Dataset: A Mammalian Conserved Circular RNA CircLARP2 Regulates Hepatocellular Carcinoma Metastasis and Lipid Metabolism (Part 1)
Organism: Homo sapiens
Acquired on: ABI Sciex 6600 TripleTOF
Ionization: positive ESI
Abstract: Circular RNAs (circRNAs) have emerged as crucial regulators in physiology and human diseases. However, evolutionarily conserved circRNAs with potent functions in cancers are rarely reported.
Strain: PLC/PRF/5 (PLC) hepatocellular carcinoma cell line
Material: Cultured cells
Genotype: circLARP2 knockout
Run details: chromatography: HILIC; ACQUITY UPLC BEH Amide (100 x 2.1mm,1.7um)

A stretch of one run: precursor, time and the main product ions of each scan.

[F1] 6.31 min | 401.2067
MZ	70.0649	102.0574	104.1047	112.0818	115.0799	116.0679	130.0529	140.0802	160.0336	250.0876	255.1396	258.1382	286.1342	286.1604	304.1611	316.0259	342.1758	371.2121	383.1900	401.2025
Int.	51	17	17	17	34	51	34	17	17	34	51	17	17	34	34	17	17	17	34	100

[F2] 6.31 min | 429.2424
MZ	70.0590	98.9777	115.0799	116.0740	255.1396	258.0930	268.1539	314.1650	314.1825	341.1784	342.1447	342.1707	412.2177
Int.	50	50	50	50	50	50	50	50	50	50	50	100	50

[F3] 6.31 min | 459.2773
MZ	60.0789	189.1502	279.0383	399.1224
Int.	100	100	100	100

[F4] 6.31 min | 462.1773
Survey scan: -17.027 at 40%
MZ	73.0292	73.0484	97.0233	97.0371	115.0347	120.0590	127.0434	133.0443	136.0581	145.0464	211.0555	211.0636	229.0814	341.0149	341.0305
Int.	50	50	100	50	50	50	50	50	50	50	100	50	50	100	100

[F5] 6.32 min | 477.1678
MZ	86.0938	104.1018	220.0605	221.0205	280.0956	280.1215	281.1007
Int.	4	26	8	66	100	4	4

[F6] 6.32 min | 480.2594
MZ	155.1228	280.0791	319.2089	321.1979	321.2231	321.2407	331.1997	402.2672	402.3066	436.2616	436.2704
Int.	67	33	33	33	67	33	33	33	67	100	33

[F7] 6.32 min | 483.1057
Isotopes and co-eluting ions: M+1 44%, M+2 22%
MZ	104.1004	221.0100	236.9903	280.0838	280.0979	296.0403	296.0669	296.0790	483.1049
Int.	20	20	20	100	40	20	60	20	100

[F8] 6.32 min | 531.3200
MZ	177.0172	221.0038	258.1133	280.0862	280.1026	461.2464	461.2645	500.2480	531.3255
Int.	12	12	23	12	23	12	12	12	100

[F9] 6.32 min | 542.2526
MZ	104.1076	104.1162	258.1088	258.1291	294.0225	542.2581
Int.	29	29	100	29	15	15

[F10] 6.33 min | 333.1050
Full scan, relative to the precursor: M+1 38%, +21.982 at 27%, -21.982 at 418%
MZ	84.0782	86.0925	104.1047	158.0576	165.0497	170.0443	204.0610	288.0699	315.1071
Int.	33	33	100	33	33	67	33	33	33

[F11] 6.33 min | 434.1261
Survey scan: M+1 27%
MZ	86.0938	104.1018	177.0246	198.9684	221.0183	280.0884
Int.	11	27	11	11	87	100

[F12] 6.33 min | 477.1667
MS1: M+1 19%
MZ	86.0951	104.1032	220.0646	221.0225	280.0884	357.0544
Int.	6	30	2	42	100	2

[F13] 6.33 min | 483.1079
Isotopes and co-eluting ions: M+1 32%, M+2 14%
MZ	104.1047	104.1104	220.9995	221.0141	236.9881	280.0931	280.1025	280.1096	296.0644	417.1940	483.1048
Int.	19	6	6	13	13	25	19	19	32	6	100

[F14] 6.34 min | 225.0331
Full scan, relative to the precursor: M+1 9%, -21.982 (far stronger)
MZ	62.9776	104.9912	116.9886	119.0035
Int.	50	100	50	50

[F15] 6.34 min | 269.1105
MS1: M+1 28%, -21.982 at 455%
MZ	72.0812	84.0383	123.0553	152.0352	224.0958	252.0670
Int.	50	50	100	100	50	50

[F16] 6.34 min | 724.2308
MZ	104.1004	280.0508	280.0908	452.2638	467.1075
Int.	12	6	100	6	12

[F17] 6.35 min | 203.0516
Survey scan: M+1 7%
MZ	58.9925	70.0638	71.0565	71.0636	100.0164	116.0089	116.0180	116.0634
Int.	40	100	20	20	40	20	20	20

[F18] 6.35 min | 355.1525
MZ	58.0658	69.0337	97.0316	136.0565	145.0228	174.0107	226.0480	250.0744	250.0832	250.0988	310.0614	310.0812	337.0717
Int.	43	11	43	100	11	11	43	22	43	62	22	11	11

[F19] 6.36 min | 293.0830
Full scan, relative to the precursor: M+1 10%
MZ	62.9821	70.0602	84.0448	100.0726	120.0036	146.0858	174.0125	203.0286	205.9806	205.9968
Int.	50	50	50	50	100	100	50	50	100	50

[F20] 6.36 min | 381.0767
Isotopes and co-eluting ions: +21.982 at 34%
MZ	40.9637	104.1033	165.9845	167.9983	168.0238	180.0024	182.0216	203.0887	221.0268	276.0605	276.0745	291.0807	293.1004	308.0456	322.1733
Int.	33	33	33	33	33	33	100	33	33	33	67	33	33	33	33

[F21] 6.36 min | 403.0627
MZ	129.1060	156.0694	187.9732	189.9822	201.9788	201.9948	203.9929	204.0089	233.9757	233.9951	236.0006	248.0031	250.0077	250.0299	250.0921	251.0019	251.0197	265.0130	278.0111	282.9792	330.0270	357.0598	359.0594	403.0624
Int.	10	10	10	29	20	10	20	20	49	29	39	49	73	20	10	20	20	10	10	10	10	10	10	100

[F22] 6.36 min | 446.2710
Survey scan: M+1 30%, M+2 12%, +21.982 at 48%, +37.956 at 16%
MZ	70.0638	86.0912	110.0765	115.0830	173.1165	201.1130	201.1270	211.1167	219.1402	228.1445	240.0918	246.1455	292.1677	315.1772	326.1226	333.1822	411.2284	428.2334
Int.	20	20	20	20	20	20	20	80	40	60	20	20	40	20	20	100	40	20

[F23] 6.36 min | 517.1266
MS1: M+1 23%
MZ	104.1047	221.0080	260.0178	279.2379	280.1003	467.1321	467.1503
Int.	13	13	3	3	100	5	5

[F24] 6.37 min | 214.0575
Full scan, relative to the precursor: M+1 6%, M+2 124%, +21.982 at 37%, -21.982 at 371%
MZ	56.0522	68.0471	83.0672	84.0808	85.0305	110.0764	168.0965
Int.	33	67	67	100	67	33	33

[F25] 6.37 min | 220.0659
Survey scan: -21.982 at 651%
MZ	84.0408	87.9750	130.0689	177.0601	177.1237
Int.	50	50	50	100	50

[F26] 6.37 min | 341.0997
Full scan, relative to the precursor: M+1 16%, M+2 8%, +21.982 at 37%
MZ	58.9913	70.0661	76.0241	84.0434	85.0305	100.0205	116.0179	127.0386	128.0686	138.0287	142.0311	143.0360	144.0108	155.0842	158.0204	162.0128	179.0402	189.0303	192.0640	192.0757	193.0487	200.0322	202.0505	203.0445	209.1041	234.0809	234.1024	306.0951
Int.	9	19	28	9	19	100	9	9	9	9	19	9	9	9	19	19	9	9	19	47	28	9	19	28	19	19	19	9

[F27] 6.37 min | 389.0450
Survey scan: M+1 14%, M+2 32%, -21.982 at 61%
MZ	117.0433	129.0532	155.0387	167.9745	167.9964	178.0525	187.9634	189.9704	189.9878	199.1468	208.0022	217.9891	233.9799	234.9890	235.2541	236.0004	250.9972	251.0128	251.0172	251.9755	260.0334	264.0003	308.0182	328.0258	328.0589	345.0383	345.0540	345.0853	389.0408
Int.	4	4	4	4	4	4	9	4	17	4	9	4	39	4	4	100	9	9	4	4	4	4	4	9	4	4	4	4	34

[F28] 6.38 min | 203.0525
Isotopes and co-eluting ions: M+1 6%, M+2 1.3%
MZ	55.0530	58.9924	70.0625	72.0764	72.0883	83.0582	84.0421	84.0808	86.0951	86.9958	88.0185	88.0870	96.0609	98.0544	100.0163	100.0262	102.0588	116.0118	124.0846
Int.	50	50	50	50	100	100	50	50	50	100	50	50	50	50	50	100	100	50	100

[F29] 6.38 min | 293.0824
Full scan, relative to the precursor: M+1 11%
MZ	205.9825	293.0809
Int.	33	100

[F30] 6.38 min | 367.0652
MZ	70.0649	83.0646	140.9847	150.9715	150.9784	165.9952	168.0036	178.9932	185.0349	196.0101	198.0813	205.0679	233.0265	235.0407	235.0623	250.0497	260.0289	260.0493	262.0609	262.0814	277.0745	278.1164	279.0874	294.0681	307.1606	307.1778	321.0491	321.0743	323.0716
Int.	10	5	5	10	10	15	100	5	5	5	5	5	10	5	5	10	5	10	15	5	10	5	10	5	5	5	5	10	10

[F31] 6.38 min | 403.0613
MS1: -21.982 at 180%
MZ	118.0672	168.0091	187.9557	187.9691	189.9820	201.9886	204.0007	207.9981	217.9974	222.0033	233.9691	235.9896	237.0637	247.1185	247.9897	248.0029	248.9998	250.0075	251.0061	251.0150	260.0357	265.0197	342.0431	357.0596	359.0724
Int.	12	24	12	12	24	24	12	12	12	24	36	60	12	12	24	12	12	100	24	12	12	12	24	12	12

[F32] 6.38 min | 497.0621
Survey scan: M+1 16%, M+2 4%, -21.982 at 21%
MZ	167.9763	186.0015	198.9763	242.0093	242.0355	259.2115	260.0244	280.1072	436.0148	497.0658
Int.	10	2	20	3	2	2	100	2	5	15

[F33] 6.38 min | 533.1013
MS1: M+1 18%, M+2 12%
MZ	84.0730	86.0938	104.1075	126.0569	221.0162	236.9902	260.0153	275.9996	280.0860	296.0667	315.1844
Int.	2	2	27	2	9	12	5	2	46	100	2

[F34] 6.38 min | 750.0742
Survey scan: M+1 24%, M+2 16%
MZ	198.9664	214.9416	260.0153	260.0289	276.0066	398.0084	436.0089	451.9917	497.0596	513.0322	513.0990	514.7492	573.9951	689.0168	689.0574	734.0898	734.1317	747.7333	747.7564	747.8217	750.0829
Int.	1	1	3	3	9	1	1	1	27	28	1	1	1	4	3	4	4	1	1	1	100

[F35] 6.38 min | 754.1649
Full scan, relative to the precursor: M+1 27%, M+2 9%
MZ	104.1047	167.9763	221.0182	221.0329	260.0153	280.0930	435.9972	495.4944	497.0157	497.0627	497.0815	517.1367	517.2006	525.0985	646.8077	693.1062	750.0522	750.1022	751.8698
Int.	21	2	6	2	2	100	2	2	2	8	6	34	4	4	2	4	6	2	2

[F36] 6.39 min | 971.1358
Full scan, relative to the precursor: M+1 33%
MZ	497.0470	497.0658	497.1034	734.0974	968.0906	968.1212	971.1317
Int.	1	1	1	5	1	1	100

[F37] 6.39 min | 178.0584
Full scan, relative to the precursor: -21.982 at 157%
MZ	133.0343	178.0617
Int.	50	100

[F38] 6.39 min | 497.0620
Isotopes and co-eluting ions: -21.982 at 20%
MZ	167.9816	185.9936	198.9760	260.0263	436.0114
Int.	11	2	21	100	4

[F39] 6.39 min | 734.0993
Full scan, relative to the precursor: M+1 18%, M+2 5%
MZ	260.0354	436.0114	497.0590	550.9534	611.9899	673.0641	731.8215	734.1041
Int.	4	1	23	1	1	3	1	100

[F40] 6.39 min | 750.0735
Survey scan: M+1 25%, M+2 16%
MZ	214.9496	260.0104	260.0309	275.9969	435.9879	451.9702	495.5250	497.0684	513.0379	528.1033	566.8994	688.9902	689.0049	734.0775	734.0927	734.1270	734.1460	747.7324	750.0743
Int.	2	1	3	15	1	1	1	19	31	1	1	2	2	3	3	4	1	2	100
